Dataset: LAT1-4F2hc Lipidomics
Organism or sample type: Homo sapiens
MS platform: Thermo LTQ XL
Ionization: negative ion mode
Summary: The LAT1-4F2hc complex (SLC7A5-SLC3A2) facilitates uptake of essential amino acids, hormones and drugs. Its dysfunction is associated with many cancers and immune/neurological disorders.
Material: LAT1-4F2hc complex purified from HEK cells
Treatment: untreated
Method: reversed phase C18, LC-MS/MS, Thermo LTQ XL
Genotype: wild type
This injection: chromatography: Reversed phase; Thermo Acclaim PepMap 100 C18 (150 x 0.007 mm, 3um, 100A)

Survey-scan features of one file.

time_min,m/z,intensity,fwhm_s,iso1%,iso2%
34.76,677.544,1.3e4,198,-,-
35.08,1269.540,1.2e4,131,-,-
35.40,1545.983,5.0e4,38,-,-
35.40,1651.866,4.1e4,67,109,-
35.40,1433.005,2.5e4,104,-,-
35.40,1711.829,2.3e4,67,-,-
35.56,1482.032,5.3e4,28,-,-
35.56,1484.036,3.1e4,47,-,-
35.56,1563.978,2.0e4,57,-,-
35.72,1506.021,1.3e4,47,-,-
35.88,480.966,7.0e3,69,-,-
36.03,1258.514,2.6e4,392,113,-
36.03,1261.506,8.4e3,57,-,-
36.46,556.593,1.2e4,95,-,-
36.46,524.682,9.4e3,19,-,-
36.46,606.160,6.4e3,44,-,-
36.52,588.295,1.1e4,72,-,-
36.52,413.731,9.3e3,20,-,-
36.52,402.775,7.8e3,115,-,-
36.52,518.692,7.2e3,20,-,-
36.61,500.631,4.6e4,251,-,-
36.67,587.606,8.1e3,18,-,-
36.67,450.704,6.3e3,74,-,-
36.69,508.619,8.0e3,54,-,-
36.69,572.612,7.9e3,21,-,-
36.69,484.786,7.7e3,116,-,-
36.69,420.786,7.4e3,56,-,-
36.69,800.408,7.1e3,17,-,-
36.71,832.484,2.1e4,187,-,-
36.71,498.634,1.6e4,84,-,-
36.71,680.497,8.3e3,29,-,-
36.71,596.708,5.5e3,11,-,-
36.73,929.579,9.5e3,8,-,-
36.75,1315.468,1.2e4,13,-,-
36.75,536.702,1.0e4,181,-,-
36.75,558.807,8.1e3,85,-,-
36.75,548.777,7.2e3,93,-,-
36.77,830.487,2.2e4,171,-,-
36.77,620.542,1.6e4,171,-,-
36.77,790.422,1.2e4,58,-,-
36.77,826.494,8.4e3,31,-,-
36.79,1375.431,7.5e3,25,-,-
36.81,1202.553,4.0e4,609,-,-
36.81,564.581,2.1e4,146,-,-
36.81,678.500,1.4e4,137,-,-
36.86,448.664,1.4e4,148,-,-
36.86,638.601,8.5e3,8,-,-
36.86,524.682,6.0e3,28,-,-
36.88,1260.511,2.0e4,252,-,-
36.88,857.502,9.0e3,22,-,-
36.88,658.660,8.1e3,15,-,-
36.94,516.812,6.8e3,11,-,-
36.96,558.589,2.8e4,153,-,-
36.98,446.667,4.0e4,225,-,-
36.98,676.503,1.2e4,166,-,-
36.98,1317.467,1.2e4,50,-,-
36.98,548.778,6.4e3,10,-,-
37.03,440.676,2.1e4,181,-,-
37.03,804.569,9.8e3,92,-,-
37.03,740.452,9.3e3,65,-,-
37.03,422.783,8.9e3,219,-,-
37.03,836.479,7.7e3,13,-,-
37.03,600.651,6.7e3,14,-,-
37.09,1257.510,4.2e4,583,-,-
37.09,618.545,1.9e4,137,-,-
37.09,738.456,1.3e4,140,-,-
37.11,562.584,3.3e4,252,-,-
37.11,616.548,1.1e4,80,-,-
37.13,792.419,2.0e4,73,-,-
37.13,588.709,1.3e4,72,-,-
37.15,828.490,1.6e4,149,-,-
37.17,796.413,2.2e4,128,-,-
37.17,1261.510,1.2e4,63,-,-
37.19,588.502,2.3e4,72,-,-
37.19,798.410,1.4e4,176,-,-
37.19,469.692,1.1e4,152,-,-
37.19,482.738,1.0e4,159,-,-
37.19,420.786,8.0e3,106,-,-
37.19,594.660,7.6e3,54,-,-
37.21,504.625,4.4e4,283,-,-
37.21,560.586,4.1e4,168,-,-
37.21,506.622,2.2e4,153,-,-
37.21,736.458,1.8e4,70,-,-
37.21,622.539,1.4e4,92,-,-
37.21,1315.470,1.2e4,26,-,-
37.21,471.689,9.3e3,164,-,-
37.21,638.601,7.9e3,23,-,-
37.23,794.416,2.1e4,146,-,-
37.23,596.657,1.4e4,110,-,-
37.23,634.726,7.5e3,29,-,-
37.23,666.691,6.9e3,27,-,-
37.34,732.464,1.0e4,81,-,-
37.34,540.696,8.9e3,130,-,-
37.34,676.723,8.3e3,23,-,-
37.34,801.205,8.1e3,37,-,-
37.34,518.692,6.3e3,22,-,-
37.46,588.750,1.2e4,20,-,-
37.46,598.654,1.2e4,166,-,-
37.46,529.647,1.1e4,167,-,-
37.46,680.496,9.5e3,81,-,-
37.50,1203.556,1.7e4,594,-,-
37.50,875.449,1.5e4,368,-,-
37.50,480.741,1.4e4,203,-,-
37.50,742.533,9.8e3,77,-,-
37.50,430.970,7.0e3,20,-,-
37.56,411.734,1.1e4,358,-,-
37.56,677.545,7.9e3,42,-,-
37.62,454.699,1.7e4,348,-,-
37.67,522.686,1.5e4,157,-,-
37.67,1232.566,1.3e4,114,-,-
37.67,596.708,7.9e3,21,-,-
37.73,524.685,7.5e3,14,-,-
37.75,638.603,7.5e3,12,-,-
37.75,610.730,7.4e3,14,-,-
37.75,530.963,6.4e3,32,-,-
37.77,885.478,8.8e3,57,-,-
37.77,423.417,5.8e3,7,-,-
37.79,588.526,2.2e4,40,-,-
37.79,632.534,1.4e4,226,-,-
37.79,578.865,6.7e3,16,-,-
37.81,568.618,1.0e4,367,-,-
37.81,560.804,9.8e3,38,-,-
37.83,510.660,1.5e4,209,-,-
37.85,413.731,9.0e3,99,-,-
37.85,510.877,5.3e3,6,-,-
37.87,606.734,6.7e3,16,-,-
37.89,485.135,9.7e3,144,-,-
37.89,826.495,8.7e3,29,-,-
37.89,1269.537,7.7e3,21,-,-
37.91,588.732,1.3e4,41,-,-
37.91,516.812,7.1e3,28,-,-
37.93,462.731,2.1e4,451,-,-
37.93,580.644,1.3e4,229,-,-
37.93,656.663,1.1e4,57,-,-
37.93,594.660,9.0e3,17,-,-
38.04,530.717,2.2e4,48,-,-
38.04,452.702,2.2e4,273,-,-
38.04,512.657,2.1e4,149,-,-
38.04,734.461,2.0e4,25,-,-
38.04,480.791,1.9e4,315,-,-
38.04,532.714,1.9e4,92,-,-
38.04,464.728,1.9e4,311,-,-
38.04,608.733,1.8e4,138,-,-
38.04,570.615,1.6e4,76,-,-
38.04,542.743,1.4e4,145,-,-
38.04,676.721,1.4e4,51,-,-
38.04,412.804,1.3e4,116,-,-
38.04,572.612,1.1e4,49,-,-
38.04,616.765,1.1e4,28,-,-
38.04,568.835,1.1e4,201,-,-
38.04,1317.468,1.0e4,27,-,-
38.04,524.683,9.7e3,105,-,-
38.04,416.798,9.2e3,31,-,-
38.04,528.720,9.1e3,250,-,-
38.04,508.662,8.9e3,28,-,-
38.04,774.574,8.4e3,27,-,-
38.04,566.578,8.4e3,23,-,-
38.19,492.817,1.4e4,215,-,-
38.19,648.631,8.1e3,23,-,-
38.19,430.969,7.0e3,36,-,-
38.20,409.105,6.1e3,28,-,-
38.22,1278.571,1.0e4,84,-,-
38.25,470.762,1.4e4,415,-,-
38.32,610.731,8.5e3,28,-,-
38.38,600.701,1.1e4,336,-,-
38.38,606.736,8.5e3,79,-,-
38.38,466.724,8.3e3,24,-,-
38.38,1315.469,8.1e3,26,-,-
38.38,634.727,7.1e3,18,-,-
38.42,801.206,1.2e4,105,-,-
38.42,1261.510,7.6e3,18,-,-
38.50,834.481,8.6e3,14,-,-
38.50,626.794,8.4e3,43,-,-
38.50,646.634,8.3e3,14,-,-
38.50,606.158,7.1e3,16,-,-
38.52,540.746,1.7e4,312,-,-
38.52,598.704,1.3e4,172,-,-
38.60,414.801,1.8e4,268,-,-
38.60,610.729,9.0e3,9,-,-
38.60,668.687,7.3e3,8,-,-
38.60,480.966,6.6e3,11,-,-
38.62,404.772,1.6e4,520,-,-
38.62,885.478,1.0e4,30,-,-
38.64,590.673,1.4e4,277,-,-
38.64,538.749,1.3e4,125,-,-
38.64,552.772,6.3e3,15,-,-
38.66,456.696,1.0e4,231,-,-
38.68,471.689,9.4e3,100,-,-
38.68,566.577,7.2e3,20,-,-
38.68,556.592,6.8e3,53,-,-
38.70,416.798,1.0e4,121,-,-
38.70,502.845,9.3e3,140,-,-
38.70,636.823,7.4e3,10,-,-
38.72,510.877,8.8e3,82,-,-
38.72,1346.558,8.2e3,13,-,-
38.74,402.775,1.2e4,176,-,-
38.74,514.654,1.2e4,98,-,-
38.76,472.759,2.2e4,421,-,-
38.76,588.701,1.2e4,43,-,-
38.76,677.544,9.2e3,12,-,-
38.76,648.631,8.8e3,56,-,-
38.81,520.689,1.7e4,213,-,-
38.81,616.547,8.9e3,34,-,-
38.83,1278.568,9.3e3,24,-,-
38.83,570.832,7.8e3,12,-,-
38.88,828.489,1.2e4,59,-,-
38.88,592.670,9.5e3,28,-,-
38.88,658.659,8.6e3,34,-,-
39.04,676.503,7.6e3,40,-,-
39.20,413.731,8.9e3,155,-,-
39.20,572.613,7.9e3,53,-,-
39.36,490.820,1.5e4,346,-,-
39.38,588.676,2.0e4,16,-,-
39.38,600.651,5.9e3,16,-,-
39.41,598.655,7.0e3,16,-,-
39.41,586.678,7.0e3,24,-,-
39.41,430.970,6.6e3,11,-,-
39.42,484.785,1.1e4,230,-,-
39.42,1278.570,1.0e4,12,-,-
39.42,610.730,7.0e3,12,-,-
39.42,420.786,6.2e3,40,-,-
39.45,1269.540,9.9e3,81,-,-
39.45,742.532,9.6e3,82,-,-
39.45,606.159,8.1e3,17,-,-
39.47,422.833,1.5e4,326,-,-
39.47,616.547,9.2e3,8,-,-
39.47,628.791,7.9e3,17,-,-
39.47,482.738,6.9e3,25,-,-
39.47,570.832,6.0e3,9,-,-
39.54,646.633,7.5e3,14,-,-
39.54,485.136,6.7e3,20,-,-
39.58,550.775,1.5e4,247,-,-
39.58,596.707,7.1e3,48,-,-
39.60,518.692,8.9e3,72,-,-
39.60,638.601,7.5e3,57,-,-
39.62,875.449,1.2e4,254,-,-
39.62,552.773,6.2e3,16,-,-
39.64,500.848,1.3e4,367,-,-
39.64,538.699,9.0e3,31,-,-
39.64,466.724,7.2e3,8,-,-
39.64,636.822,7.1e3,12,-,-
39.66,1345.555,1.3e4,317,-,-
39.66,560.803,1.2e4,163,-,-
39.66,588.205,1.1e4,6,-,-
39.66,676.720,1.0e4,10,-,-
39.66,622.539,9.0e3,11,-,-
39.68,432.861,1.3e4,320,-,-
39.68,578.647,1.2e4,223,-,-
39.68,628.790,6.9e3,7,-,-
39.70,582.642,9.6e3,76,-,-
39.70,658.660,7.6e3,28,-,-
39.72,1232.565,1.3e4,161,-,-
39.72,548.778,1.1e4,282,-,-
39.74,487.301,1.8e4,46,-,-
39.74,632.534,1.3e4,222,-,-
39.74,469.692,1.2e4,146,-,-
39.74,480.966,9.5e3,41,-,-
39.74,527.650,8.8e3,36,-,-
39.74,540.696,7.9e3,28,-,-
39.74,598.655,7.5e3,23,-,-
39.74,700.522,6.6e3,19,-,-
39.90,482.788,2.0e4,361,-,-
39.90,485.135,8.9e3,23,-,-
39.90,686.749,7.8e3,26,-,-
39.91,494.813,6.3e3,34,-,-
39.91,409.105,5.9e3,15,-,-
39.95,605.155,1.6e4,356,-,-
39.95,558.807,1.3e4,181,-,-
40.01,442.890,1.0e4,332,-,-
40.01,434.859,8.8e3,247,-,-
40.01,1318.467,8.3e3,24,-,-
40.01,610.729,7.9e3,45,-,-
40.01,422.783,7.1e3,35,-,-
40.01,476.751,5.8e3,10,-,-
40.07,406.769,1.3e4,121,-,-
40.07,618.762,1.1e4,199,-,-
40.07,676.719,8.4e3,33,-,-
40.07,684.752,6.1e3,28,-,-
40.09,478.744,1.2e4,290,-,-
40.09,738.455,9.3e3,58,-,-
40.11,466.725,7.0e3,43,-,-
40.11,628.790,6.4e3,21,-,-
40.17,460.734,1.1e4,409,-,-
40.17,606.736,8.3e3,70,-,-
40.32,538.699,8.5e3,27,-,-
40.39,424.830,1.5e4,344,-,-
40.39,678.500,9.5e3,58,-,-
40.39,802.209,7.7e3,28,-,-
40.39,656.661,6.3e3,10,-,-
40.47,1315.469,1.0e4,48,-,-
40.47,420.786,8.1e3,72,-,-
40.47,677.545,7.5e3,25,-,-
40.47,582.642,7.4e3,47,-,-
40.49,514.654,1.0e4,133,-,-
40.49,626.794,6.1e3,51,-,-
40.54,666.691,7.4e3,78,-,-
40.65,622.540,6.7e3,33,-,-
40.75,596.656,6.7e3,49,-,-
40.75,527.650,5.7e3,24,-,-
40.87,524.682,7.9e3,68,-,-
40.89,588.469,1.3e4,14,-,-
40.89,588.056,1.0e4,11,-,-
40.89,572.612,6.2e3,28,-,-
40.89,606.159,5.4e3,18,-,-
40.95,828.490,8.5e3,44,-,-
40.99,474.756,1.5e4,422,-,-
40.99,618.762,1.1e4,55,-,-
40.99,658.659,6.6e3,15,-,-
41.05,1335.526,1.0e4,37,-,-
41.05,480.966,7.9e3,56,-,-
41.11,588.259,2.2e4,14,-,-
41.11,742.533,1.3e4,17,-,-
41.20,588.461,1.4e4,58,-,-
41.20,792.420,1.2e4,25,-,-
41.28,734.460,1.0e4,96,-,-
41.28,538.699,9.2e3,18,-,-
41.30,578.647,1.2e4,143,-,-
41.30,502.845,8.0e3,75,-,-
41.30,518.692,6.2e3,14,-,-
41.36,700.522,6.6e3,24,-,-
41.40,676.721,1.1e4,27,-,-
41.40,1261.514,9.0e3,20,-,-
41.40,1317.468,8.3e3,22,-,-
41.42,524.682,6.7e3,26,-,-
41.42,466.725,6.6e3,14,-,-
41.44,796.415,9.7e3,10,-,-
41.49,805.574,7.7e3,16,-,-
41.49,430.970,7.0e3,58,-,-
41.51,1269.540,1.1e4,38,-,-
41.51,742.533,1.1e4,8,-,-
41.55,610.730,7.9e3,61,-,-
41.55,480.966,7.5e3,11,-,-
41.57,588.254,2.2e4,58,-,-
41.57,794.416,1.1e4,132,-,-
41.57,666.691,7.8e3,18,-,-
41.57,598.654,5.9e3,13,-,-
41.57,570.831,5.6e3,17,-,-
41.59,538.749,9.4e3,192,-,-
41.64,1346.560,8.7e3,24,-,-
41.66,677.545,7.6e3,47,-,-
41.66,734.461,7.5e3,16,-,-
41.66,409.105,5.9e3,14,-,-
41.68,1278.572,1.3e4,66,-,-
41.68,471.689,7.9e3,49,-,-
41.74,485.135,7.4e3,50,-,-
41.74,578.864,5.9e3,29,-,-
41.76,792.419,1.0e4,18,-,-
41.84,801.206,1.0e4,76,-,-
41.84,528.720,6.8e3,28,-,-
41.89,616.765,8.3e3,70,-,-
41.95,610.730,7.9e3,61,-,-
42.01,422.783,6.4e3,23,-,-
42.03,796.414,1.0e4,28,-,-
42.03,590.673,8.8e3,80,-,-
42.05,676.720,7.0e3,28,-,-
42.07,482.738,7.4e3,34,-,-
42.15,1269.534,9.8e3,52,-,-
42.15,568.835,9.5e3,76,-,-
42.15,828.486,8.9e3,27,-,-
42.15,1346.564,8.0e3,42,-,-
42.15,594.659,6.0e3,15,-,-
42.20,510.877,1.0e4,31,-,-
42.30,568.618,8.9e3,38,-,-
42.30,676.502,8.1e3,58,-,-
42.30,416.798,7.5e3,32,-,-
42.30,556.592,6.9e3,23,-,-
42.41,588.229,2.1e4,19,-,-
42.41,642.563,1.2e4,138,-,-
42.41,434.858,7.1e3,50,-,-
42.41,687.572,6.4e3,24,-,-
42.47,832.483,1.1e4,43,-,-
42.47,580.644,8.8e3,73,-,-
42.60,588.436,1.3e4,19,-,-
42.62,572.612,6.6e3,22,-,-
42.67,552.772,6.9e3,42,-,-
42.73,1278.572,1.3e4,58,-,-
42.85,478.744,9.6e3,161,-,-
42.85,618.761,9.3e3,101,-,-
42.85,411.734,8.5e3,58,-,-
42.87,420.786,6.5e3,61,-,-
42.87,598.655,5.9e3,45,-,-
42.89,527.649,8.0e3,51,-,-
42.89,578.646,7.3e3,29,-,-
42.95,514.654,8.3e3,23,-,-
43.06,828.490,1.1e4,17,-,-
43.06,456.696,8.2e3,36,-,-
43.08,596.656,9.2e3,118,-,-
43.08,529.647,6.5e3,30,-,-
43.08,568.619,6.3e3,20,-,-
43.10,885.478,1.2e4,220,-,-
43.15,588.005,9.4e3,33,-,-
43.15,498.634,9.2e3,30,-,-
43.15,570.615,7.6e3,45,-,-
43.21,830.487,1.1e4,72,-,-
43.21,734.461,9.5e3,46,-,-
43.21,471.689,9.1e3,89,-,-
43.21,469.692,8.8e3,87,-,-
43.21,538.748,7.3e3,30,-,-
43.23,832.484,8.5e3,16,-,-
43.23,434.859,8.3e3,33,-,-
